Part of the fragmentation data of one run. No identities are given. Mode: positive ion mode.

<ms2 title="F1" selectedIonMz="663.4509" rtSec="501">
<mz_array>172.0033 186.0170 281.2628 338.1821 384.1784 603.3968</mz_array>
<intensity_array>4 14 17 100 27 34</intensity_array>
</ms2>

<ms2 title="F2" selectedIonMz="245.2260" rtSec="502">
<mz_array>41.0451 55.0559 67.0554 69.0696 77.0402 79.0551 81.0694 83.0838 91.0550 93.0690 95.0862 105.0706 107.0844 109.1019 115.0539 117.0690 119.0858 121.1000 131.0868 133.1006 135.1173 147.1158 149.1340 161.1329 163.1505 175.1478 189.1609 245.2243</mz_array>
<intensity_array>8 9 31 24 42 67 33 10 100 73 56 61 24 15 11 8 48 31 15 61 17 48 18 41 9 19 19 69</intensity_array>
</ms2>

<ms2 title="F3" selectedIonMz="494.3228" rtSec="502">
<mz_array>58.0675 76.0812 105.0728 107.0873 131.0488 339.2860 459.3555 476.3302</mz_array>
<intensity_array>16 8 3 13 7 100 41 14</intensity_array>
</ms2>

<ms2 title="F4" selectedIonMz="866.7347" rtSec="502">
<mz_array>81.0744 162.1449 170.1541 177.1202 184.0229 198.1883 240.0896 245.2327 280.2607 307.2226 307.7263 336.1859 337.1892 338.1946 446.8474 447.3507 447.3820 447.8474 448.3499 586.9714 587.4781 587.9750 587.9941 615.4476 727.1196 727.6015</mz_array>
<intensity_array>5 4 3 3 3 6 7 12 16 5 14 12 100 18 6 10 3 62 25 9 68 16 10 4 4 6</intensity_array>
</ms2>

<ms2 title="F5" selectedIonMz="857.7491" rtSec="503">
<mz_array>299.2351 299.7353 302.2515 353.2692 438.8630 439.3629 578.4905 578.5342 578.9968 839.6769</mz_array>
<intensity_array>87 32 4 3 100 59 73 5 39 4</intensity_array>
</ms2>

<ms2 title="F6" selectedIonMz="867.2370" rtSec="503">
<mz_array>142.1245 184.0300 212.0523 262.2282 263.2381 279.2554 280.2657 299.2381 299.7401 307.7225 308.7245 334.1814 336.1854 337.1895 338.1938 339.1939 438.8556 439.3530 447.8526 448.3510 448.8480 578.4795 587.4731 587.9803 588.4786 588.5061 727.5979 728.0963</mz_array>
<intensity_array>5 5 4 12 5 4 5 27 4 10 7 8 18 100 39 6 14 4 33 39 14 5 38 73 24 5 24 6</intensity_array>
</ms2>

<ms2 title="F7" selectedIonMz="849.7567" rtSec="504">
<mz_array>291.2503 291.7467 430.8755 431.3789 439.8835 552.4133 570.5006 570.9973 571.0176 831.5236</mz_array>
<intensity_array>44 8 64 13 5 4 100 37 11 5</intensity_array>
</ms2>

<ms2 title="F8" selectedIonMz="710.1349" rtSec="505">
<mz_array>291.2477 291.7490 300.2484 302.2244 413.3261 413.3424 430.8734 430.8892 431.3150 431.3567 431.3817 439.8733 521.4841 538.5389 570.4974 570.5310 570.9890 571.0074 693.4896</mz_array>
<intensity_array>100 12 3 21 8 22 52 8 12 21 12 8 9 19 71 14 9 43 16</intensity_array>
</ms2>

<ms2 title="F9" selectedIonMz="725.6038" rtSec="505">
<mz_array>69.0732 119.0850 267.1718 280.2640 306.7196 307.2224 307.2405 336.2977 409.3115 427.3266 427.3477 427.3705 428.3402 428.3814 429.3057 429.3262 445.3707 445.3885 446.3382 446.8435 672.4776</mz_array>
<intensity_array>3 9 3 23 10 31 7 11 12 45 43 4 100 20 8 8 4 17 17 6 10</intensity_array>
</ms2>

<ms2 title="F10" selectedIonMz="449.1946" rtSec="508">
<mz_array>91.0541 133.0646 135.0417 169.0232 172.0077 173.0961 175.0341 185.0940 188.0762 189.0898 191.0679 198.0670 201.0921 203.1056 213.0915 215.1024 217.0855 231.0982 233.0768 241.0806 247.0935 259.0938 337.1843 339.1757 340.1931 393.1225 431.1780 449.1918</mz_array>
<intensity_array>2 3 2 3 5 1 1 5 1 2 4 4 10 31 4 4 6 31 3 2 6 11 2 2 3 1 1 100</intensity_array>
</ms2>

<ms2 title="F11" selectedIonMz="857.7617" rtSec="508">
<mz_array>88.0756 177.0513 256.2631 299.2363 299.7362 299.7679 437.3394 438.8620 439.3706 558.4286 558.4440 578.4885 578.9876 718.1121 718.6099 822.6078</mz_array>
<intensity_array>4 7 32 100 24 4 6 74 25 10 24 42 25 16 6 3</intensity_array>
</ms2>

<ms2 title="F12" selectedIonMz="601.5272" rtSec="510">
<mz_array>81.0697 121.1035 133.1049 135.1135 245.2278 260.0934 263.2344 280.2638 302.2449 305.2476 321.2623 322.2755 548.4137</mz_array>
<intensity_array>2 2 3 3 2 3 4 2 10 100 2 93 4</intensity_array>
</ms2>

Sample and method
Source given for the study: unidentified soil organisms
Instrument: TripleTOF 5600
Material: soil
Method: positive mode, TripleTOF 5600
Title: Nitrogen deposition soil samples
Keywords: untargeted soil metabolomics
Repository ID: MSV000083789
